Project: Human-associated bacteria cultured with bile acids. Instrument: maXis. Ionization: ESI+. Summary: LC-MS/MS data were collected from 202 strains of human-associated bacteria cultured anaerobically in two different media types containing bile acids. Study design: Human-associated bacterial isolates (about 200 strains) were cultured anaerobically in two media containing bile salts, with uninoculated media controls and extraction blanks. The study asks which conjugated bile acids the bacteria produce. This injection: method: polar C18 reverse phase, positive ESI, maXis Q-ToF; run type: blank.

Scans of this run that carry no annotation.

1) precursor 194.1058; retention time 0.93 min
88.9116:6 90.9308:14 91.0382:6 92.9307:6 105.0280:7 107.0305:72 122.9612:7 124.0935:9 125.9470:8 134.9105:6 135.0287:100 136.9365:7 140.9361:6 142.9489:6 149.0180:6 162.8827:8 168.9092:7 192.0921:7

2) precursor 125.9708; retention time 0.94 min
84.9422:100 92.9277:10 93.0549:5 95.0302:11 97.0574:14 107.0414:9 116.9699:8

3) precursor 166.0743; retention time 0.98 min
77.0182:6 78.9787:4 83.9103:6 84.9407:100 90.0276:5 93.0371:5 102.0283:5 102.9529:5 103.0362:36 104.0425:6 111.0298:6 115.0359:4 118.0121:4 119.9369:4 120.0648:24 121.0689:7 129.0264:4 129.0527:7

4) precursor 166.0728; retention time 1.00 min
77.0182:7 84.9401:100 85.9414:7 90.8818:5 98.0414:7 102.9531:15 103.0378:47 106.9378:5 107.0306:6 120.0653:84 120.9350:9 121.0644:13 130.9400:9 142.9848:5 155.0491:7 163.9471:8

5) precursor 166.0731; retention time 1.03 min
79.0340:8 80.9213:4 82.9135:4 84.0615:4 84.9411:100 86.9820:5 91.0393:5 102.9575:9 103.0356:28 119.9301:5 119.9596:4 120.0637:19 121.0682:4 124.0719:15 136.0574:4 137.0070:4 138.9488:4 142.9698:4

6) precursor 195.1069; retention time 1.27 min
83.9220:4 89.0399:6 98.0298:7 98.9337:10 98.9569:6 107.0326:39 117.9175:7 133.0591:7 135.0305:100 136.0297:7 136.9082:9 137.0307:7 138.9504:7 138.9958:5 152.9387:7 168.9098:7 174.9558:7 195.1030:9

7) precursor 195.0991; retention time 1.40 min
74.9559:9 75.9239:11 81.0501:10 84.9374:9 85.9272:9 92.8852:9 95.0303:10 107.0316:60 126.9526:14 132.9434:9 135.0289:100 152.9158:8 154.0602:8 155.9620:11 160.8939:9 163.0245:12 175.0403:11 186.9221:19

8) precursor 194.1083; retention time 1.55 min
84.9398:6 90.9257:7 98.0422:6 100.9278:5 102.9492:6 107.0321:58 108.0339:7 135.0283:100 150.0432:11 150.9230:7 160.9526:9 168.9072:6 184.9470:6 194.1048:13

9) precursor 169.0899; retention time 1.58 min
80.9728:6 84.9410:100 85.9427:12 86.9513:9 91.0199:7 98.9373:5 99.9414:10 102.9526:15 107.0456:9 109.0478:6 110.9361:6 140.9726:5 152.0679:4 157.0064:5

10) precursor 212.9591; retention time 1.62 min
84.9410:100 96.9107:11 102.9508:13 107.0696:10 114.0372:9 114.0739:9 138.1129:14 152.9129:7 155.1379:13 166.1045:9 171.8932:7 184.9832:7 194.9001:8 194.9785:9 206.8594:10 207.9924:7 211.1340:17

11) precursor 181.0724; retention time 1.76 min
84.9409:24 97.9507:100 98.9183:13 100.9128:11 113.9488:93 116.8979:14 118.9270:22 120.9347:12 132.9435:14 134.9241:12 135.0405:16 136.9403:13 141.9449:41 148.9597:14 156.8880:12 158.9145:12 159.9579:11 176.9708:21

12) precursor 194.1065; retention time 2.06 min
84.9447:11 98.0413:15 98.9702:14 107.0320:94 110.9260:16 116.9540:11 129.0029:14 135.0279:100 136.0311:9 147.0910:10 164.9374:10 168.9090:9 172.9717:12 175.9074:12 184.9297:10 186.9313:13 192.0881:10 194.1072:10

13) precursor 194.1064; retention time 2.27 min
77.0176:5 79.0342:4 82.9200:2 91.0344:2 98.0287:3 98.0423:3 105.0246:2 105.0532:2 107.0315:72 108.0347:14 122.0382:3 128.9224:2 131.9126:2 131.9583:3 135.0289:100 136.0312:7 152.8938:2 194.1071:7

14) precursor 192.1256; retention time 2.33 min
80.9274:6 98.0413:5 105.0512:12 107.0308:28 108.0338:5 108.9356:6 123.9414:5 133.0456:6 134.0480:6 135.0291:100 135.0586:5 137.0265:5

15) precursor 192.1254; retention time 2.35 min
75.0048:10 80.9259:12 84.9388:15 89.0171:10 98.9371:7 100.9189:8 105.0497:12 107.0330:28 109.0603:11 123.9533:8 128.9205:7 133.0481:13 135.0290:100 145.9136:10 158.9641:9 166.0766:12 175.0348:10 188.9539:8

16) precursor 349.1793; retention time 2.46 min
84.0657:10 129.0876:10 165.9574:6 178.0186:6 181.0887:7 185.1498:8 205.9276:7 216.9029:9 239.9151:7 243.0337:7 246.9044:10 261.0633:9 273.9145:7 278.9566:8 296.2686:8 307.9637:7 317.1192:8 349.1795:100

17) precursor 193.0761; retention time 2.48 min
84.9402:8 107.0326:22 107.0674:4 116.9470:4 119.0688:7 119.8451:6 135.0291:100 136.0329:14 152.0026:6 166.9163:8 170.8991:6 174.8832:5 177.0145:6

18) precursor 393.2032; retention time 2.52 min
97.0239:7 105.0277:8 129.0800:7 134.0008:8 160.9072:7 164.9487:11 170.0849:10 179.9401:8 240.7776:7 266.8602:9 275.9088:11 291.8518:8 293.3473:9 293.9208:9 331.1111:7 364.1707:7 372.9529:9 393.2062:100

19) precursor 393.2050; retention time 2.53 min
120.9773:11 138.9848:8 177.0146:8 190.1213:11 194.0762:11 210.1056:9 217.0976:9 224.8287:10 248.9710:10 250.9160:10 251.8230:9 282.9444:10 283.9077:11 288.1391:9 301.8783:14 313.8178:13 314.3150:10 393.2021:100

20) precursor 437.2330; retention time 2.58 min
84.9403:10 102.0363:11 137.0802:11 206.9165:9 210.0612:9 232.9845:8 239.0893:12 248.8584:12 262.9528:10 272.1246:9 291.2074:12 294.8620:12 336.4098:12 336.8569:12 360.8540:11 362.0185:14 395.3620:9 437.2388:100

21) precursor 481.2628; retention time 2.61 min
84.0231:6 86.0727:6 88.0576:7 129.0857:13 160.9125:7 188.8937:6 246.9812:6 253.1338:6 278.9813:6 290.9819:6 309.9428:8 325.1322:6 341.1278:6 342.8943:6 344.1554:7 347.3603:6 377.1317:6 481.2591:100

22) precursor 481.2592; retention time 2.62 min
95.0683:8 100.9362:8 141.0849:7 185.0847:8 198.8466:10 215.2428:10 220.9218:10 225.0305:7 245.0611:7 282.9659:7 289.0473:7 293.8846:7 364.0558:7 370.8557:7 393.8286:8 410.0253:7 434.8576:7 481.2579:100

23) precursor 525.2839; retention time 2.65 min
136.0614:11 219.0722:9 259.0859:8 274.9782:8 283.8993:13 292.8615:7 322.0539:9 338.3059:9 340.8485:7 352.9310:7 354.0208:7 354.8560:7 368.8385:6 432.8046:11 462.2333:7 473.7169:11 523.2418:9 525.2814:100

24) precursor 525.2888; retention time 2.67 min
86.0762:14 137.8758:9 154.0500:9 231.1091:10 269.0807:12 299.8766:9 299.9359:11 322.8717:9 325.7549:13 342.3624:14 344.9473:11 370.1089:9 390.9071:10 395.8818:9 443.2314:9 445.4861:15 475.8148:12 525.2829:100

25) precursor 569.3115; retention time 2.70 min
121.0689:9 158.0843:9 202.0607:9 216.1261:7 221.9259:9 237.1100:9 252.1146:12 327.1561:7 354.9261:7 362.0044:13 388.8370:8 415.8858:9 429.1165:11 438.3899:11 509.2096:9 512.6820:9 548.2719:9 569.3116:100

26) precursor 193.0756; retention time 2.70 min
84.9401:7 96.9912:8 107.0320:25 108.0356:5 122.9526:6 134.9247:13 135.0289:100 145.9981:3 150.9231:6 152.9651:6 153.0421:7 159.9543:9 170.9423:4 172.9353:7 176.0612:7 176.8826:13 190.9951:8

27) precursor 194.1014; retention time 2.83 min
89.0000:7 105.0123:4 105.0495:8 107.0311:63 108.0404:8 116.9135:5 117.9217:9 119.9415:10 135.0272:100 136.0318:9 138.9410:7 145.0141:9 153.0563:7 159.0562:9 160.8894:7 167.0444:9 175.1139:5 194.1032:25

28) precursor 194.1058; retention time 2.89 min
79.0364:9 84.9419:5 107.0328:33 107.9577:6 118.9036:6 123.9439:8 135.0275:100 135.9046:7 136.0299:10 136.9182:5 161.9410:6 180.0896:6 186.9195:5 194.1069:19

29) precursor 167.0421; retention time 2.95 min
84.9402:100 93.0494:7 96.9769:7 97.9757:5 103.0376:13 104.0354:9 110.9349:4 112.9724:7 116.9558:7 120.0645:21 120.8950:4 122.0517:7 124.0740:7 132.9974:7 133.9945:4 138.9797:5 152.0078:7

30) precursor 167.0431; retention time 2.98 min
84.9413:100 94.0414:5 95.0291:6 98.9360:4 102.9514:4 103.0360:24 104.9880:6 111.0372:5 112.9489:5 115.9390:5 116.9506:6 120.0629:6 121.0493:3 149.0307:14 151.0112:8 152.0120:7

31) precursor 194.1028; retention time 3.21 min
90.8850:4 91.8819:5 107.0319:79 108.0391:6 114.0528:5 118.0258:10 133.9108:5 135.0281:100 135.0867:6 136.0048:5 136.0299:7 136.9416:5 140.0164:5 141.9520:4 170.9463:5 176.9293:6 192.1247:5 192.1719:5

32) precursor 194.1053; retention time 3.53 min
76.9098:3 84.9415:7 98.0457:10 105.0276:5 107.0320:84 108.0318:5 118.9544:5 126.0247:4 127.0230:9 128.0116:4 129.9338:4 131.9462:3 135.0290:100 136.0241:6 176.0532:4 180.8989:4 194.1035:6

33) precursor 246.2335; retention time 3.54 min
84.9403:4 85.0814:4 88.0574:33 93.0531:4 102.0724:19 105.0171:4 106.0505:4 106.0692:13 160.0372:5 165.0534:5 178.9318:4 184.1941:25 190.1090:5 202.2067:11 203.2088:4 228.2186:37 239.0023:4 246.2319:100

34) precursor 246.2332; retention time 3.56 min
83.0678:2 86.9527:2 88.0568:14 91.0354:2 102.0734:8 104.0546:3 106.0702:13 120.0623:3 150.0560:2 157.0070:2 170.1801:2 176.9214:2 184.1969:2 226.0510:2 228.2241:13 228.9868:2 229.2276:2 246.2342:100

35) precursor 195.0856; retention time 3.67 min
77.0195:7 80.9407:8 84.9189:12 91.0392:14 98.0410:12 107.0328:86 115.9822:11 122.9647:20 124.0968:10 135.0281:100 136.0406:18 139.0323:11 147.9605:6 154.0023:12 155.9549:14 156.9469:11 174.9607:15 177.0789:10

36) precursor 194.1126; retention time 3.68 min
77.0200:10 84.9406:7 98.0430:7 107.0314:38 108.0368:8 113.9233:7 121.9441:7 132.9966:9 133.0481:6 134.9482:5 135.0310:100 136.0312:18 146.9582:6 150.0790:6 162.9110:7 173.9189:12 175.9066:6

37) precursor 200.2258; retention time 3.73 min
76.9078:10 84.9429:12 91.0361:11 106.9741:11 116.1257:27 117.1279:8 122.9331:9 131.9659:9 132.0105:12 138.9334:8 158.9556:13 160.9040:5 163.9600:8 178.0032:9 183.1019:9 188.9500:9 200.2253:100

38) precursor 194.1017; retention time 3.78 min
78.0257:12 79.0354:9 80.0308:11 84.9426:12 107.0309:86 108.0368:7 111.0411:7 112.0100:8 119.0433:7 130.0196:11 135.0292:100 137.0324:9 137.0817:6 140.0434:7 154.0818:5 165.9914:8 186.9297:8 192.1695:7

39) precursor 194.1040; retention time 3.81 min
98.0413:13 99.9705:4 101.9945:5 107.0319:78 109.9401:4 126.9818:5 133.0418:5 133.9939:4 135.0285:100 136.0334:21 146.9022:5 149.0934:7 154.0575:6 161.0971:7 165.0216:10 174.8679:4 191.8444:7 194.1029:3

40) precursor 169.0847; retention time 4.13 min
81.0478:10 84.9412:100 86.9589:8 103.0016:10 106.9432:9 120.9338:10 121.0298:14 121.0594:8

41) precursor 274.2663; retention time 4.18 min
84.9377:1 85.0841:2 88.0572:10 99.9693:1 102.0733:5 106.0691:7 107.0733:3 180.8699:1 192.9300:1 212.2233:3 220.8531:1 230.2351:2 231.2385:2 243.1126:1 244.9344:1 256.2539:16 257.2598:2 274.2661:100

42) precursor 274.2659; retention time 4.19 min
85.0821:1 88.0567:18 102.0732:7 106.0696:12 158.9180:1 212.2282:1 230.2340:2 231.2340:1 256.2541:18 257.2587:3 274.2654:100

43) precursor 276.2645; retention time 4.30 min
88.0576:18 96.9072:1 99.9691:1 102.0735:2 104.0561:2 106.0696:11 107.0754:1 135.0653:1 160.8999:1 172.9860:1 212.2202:1 225.9271:1 230.2373:3 256.2245:1 256.2544:20 257.2589:3 271.9327:1 274.2657:100

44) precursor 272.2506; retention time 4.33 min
88.0567:34 100.0558:27 102.0726:14 106.0699:41 128.9439:14 174.8905:13 183.8407:14 186.9111:11 192.9002:11 196.9669:14 212.0884:12 228.0126:15 235.9555:15 243.9145:15 254.2352:100 256.2586:57 257.2586:11 270.3043:17

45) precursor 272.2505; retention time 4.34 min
86.0418:6 88.0564:14 102.0742:7 104.0552:11 106.0685:15 118.0696:9 160.9118:5 192.8997:4 196.8985:5 213.2288:7 216.8804:6 223.9915:4 224.8907:4 230.2391:4 237.0991:6 254.2375:100 256.2534:21 270.3000:9

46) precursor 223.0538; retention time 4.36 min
116.9123:6 118.0231:8 151.0080:7 166.9104:7 170.9509:6 176.9665:12 177.9682:13 180.9179:7 186.0928:7 190.9880:39 191.9873:15 194.9474:6 196.9621:6 198.9796:10 207.0222:100 208.0223:11 209.0016:47 210.0016:6

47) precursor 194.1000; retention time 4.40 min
84.9380:5 86.9384:5 91.0363:5 97.9724:6 106.0485:5 107.0335:47 108.9930:5 115.9445:5 135.0295:100 136.0321:11 150.0953:5 167.1040:4 180.9160:6

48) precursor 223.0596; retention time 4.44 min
78.9043:11 84.9399:11 91.0349:11 101.9371:10 127.9380:11 135.0292:12 151.0092:23 158.9563:19 165.9731:12 169.0229:10 182.0710:13 190.9903:49 207.0218:86 208.0291:21 208.9544:12 209.0013:100 210.0030:26 210.9959:18

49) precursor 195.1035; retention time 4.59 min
77.0189:7 84.9395:15 98.0384:17 107.0323:84 107.0711:4 108.0359:9 108.8531:4 134.9271:6 135.0292:100 136.0342:9 137.0352:6 154.0572:10 154.9263:6 155.0385:8 162.9899:5 167.0228:7 174.9661:10 180.8996:7

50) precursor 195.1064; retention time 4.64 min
79.0354:7 82.0436:6 83.0647:6 84.9393:7 85.9236:5 93.0517:6 107.0316:45 111.0363:5 112.9147:5 135.0280:100 136.0328:12 137.0312:8 139.0651:3 152.0706:9 162.9882:5 168.9643:7 184.0256:5

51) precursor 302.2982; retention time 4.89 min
84.9410:2 88.0565:11 89.0598:2 95.0692:2 102.0770:7 106.0678:7 158.8796:3 163.0141:2 164.9088:2 168.9958:3 176.8632:2 234.9987:3 251.9465:3 258.2768:3 282.2757:3 284.2832:15 285.2886:4 302.2987:100

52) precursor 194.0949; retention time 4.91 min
75.9264:8 77.0184:8 86.9263:8 90.0251:13 95.0323:11 103.9364:8 107.0318:100 124.0702:10 131.9900:9 132.9528:9 134.0515:10 135.0276:91 135.1355:7 150.0376:11 151.1066:9 153.0935:8 180.9498:10 192.0138:7

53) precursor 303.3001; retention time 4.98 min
84.9381:11 88.0558:26 105.0519:9 106.0699:36 123.9984:11 125.0800:13 139.8658:8 206.9179:8 224.9360:8 227.9410:11 238.8752:10 239.0248:8 242.8666:8 264.8422:10 284.2868:53 301.1478:9 301.1739:8 303.3021:100

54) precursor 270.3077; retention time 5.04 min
85.0821:5 85.9442:8 109.0801:10 132.9141:13 134.9868:7 184.1929:6 186.2089:90 187.2191:8 188.9028:7 190.0669:8 204.1143:11 207.0368:8 216.9025:11 218.9922:5 248.0021:10 256.9818:9 270.3069:100

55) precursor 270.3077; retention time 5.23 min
86.0863:1 94.0551:1 102.1110:1 114.1134:2 141.9846:1 156.1629:1 160.9068:1 184.1946:2 185.9501:1 186.0717:1 186.2096:29 187.2151:5 200.2074:1 206.9185:1 242.9101:1 250.8913:1 268.0813:1 270.3074:100

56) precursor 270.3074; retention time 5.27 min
84.9402:1 86.0408:1 93.0521:1 100.0942:2 102.1105:7 103.1104:1 144.9170:1 152.9747:1 184.1914:1 185.1934:1 186.0616:1 186.2094:21 187.2123:3 188.9028:1 204.1221:1 225.1184:1 231.1266:1 270.3065:100

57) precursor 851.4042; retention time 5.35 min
158.9494:14 188.0602:9 266.9033:11 285.1369:10 326.9302:9 346.8905:10 376.8980:12 437.1884:100 438.1907:16 440.8838:11 490.8546:11 492.9964:12 496.8776:12 654.9688:12 656.9721:13 664.8951:12 738.9531:12 809.1394:9

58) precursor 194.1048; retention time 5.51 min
79.0324:7 82.0157:7 89.0132:11 95.0295:13 96.0343:7 98.0431:6 105.0538:8 107.0314:61 111.0354:9 121.0127:7 134.0597:7 135.0277:100 136.0320:14 137.0363:11 147.0991:9 154.0574:5 158.9973:6 172.9187:7

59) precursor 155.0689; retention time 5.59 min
84.9386:11 99.0753:18 125.0927:19 127.0707:21 152.8529:6 153.1254:100

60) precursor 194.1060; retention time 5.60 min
90.9591:7 98.0421:9 102.9323:5 107.0316:66 120.0671:17 135.0280:100 136.0316:16 140.9318:5 140.9695:8 144.0475:6 150.0954:8 151.0477:9 152.9403:7 177.0915:10 194.1020:9
